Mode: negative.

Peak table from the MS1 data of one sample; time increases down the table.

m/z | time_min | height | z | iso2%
492.110 | 6.22 | 1.8e1 | - | -
691.081 | 6.22 | 6.1e0 | - | -
371.115 | 6.22 | 5.1e0 | - | -
102.949 | 6.22 | 2.7e1 | - | -
206.973 | 6.23 | 1.9e1 | - | -
620.338 | 6.23 | 5.1e0 | - | -
146.939 | 6.24 | 2.2e1 | - | -
524.328 | 6.24 | 9.2e0 | - | -
101.940 | 6.24 | 7.1e0 | - | -
503.325 | 6.25 | 8.9e0 | - | -
577.315 | 6.26 | 1.5e1 | - | -
608.368 | 6.26 | 6.1e0 | - | -
661.258 | 6.26 | 6.1e0 | - | -
125.875 | 6.27 | 1.3e1 | - | -
134.989 | 6.28 | 1.1e1 | - | -
565.320 | 6.28 | 1.1e1 | - | -
134.895 | 6.28 | 1.0e1 | - | -
621.350 | 6.28 | 6.1e0 | - | -
123.905 | 6.28 | 5.1e0 | - | -
520.313 | 6.29 | 3.5e1 | - | -
677.138 | 6.29 | 2.4e1 | - | -
572.229 | 6.29 | 1.4e1 | - | -
353.103 | 6.29 | 9.1e0 | - | -
492.099 | 6.29 | 7.1e0 | - | -
595.134 | 6.29 | 5.1e0 | - | -
165.902 | 6.29 | 5.1e0 | - | -
577.306 | 6.30 | 9.1e0 | - | -
459.243 | 6.31 | 4.1e0 | - | -
270.860 | 6.31 | 2.3e0 | - | -
103.922 | 6.32 | 1.8e1 | - | -
173.864 | 6.32 | 1.4e1 | - | -
575.281 | 6.32 | 6.6e0 | - | -
180.890 | 6.33 | 6.1e0 | - | -
471.185 | 6.33 | 3.0e0 | - | -
190.922 | 6.34 | 9.1e0 | - | -
529.268 | 6.34 | 3.0e0 | - | -
117.928 | 6.35 | 2.0e1 | - | -
174.872 | 6.35 | 1.2e1 | - | -
503.329 | 6.35 | 7.4e0 | - | -
641.112 | 6.36 | 4.2e1 | - | -
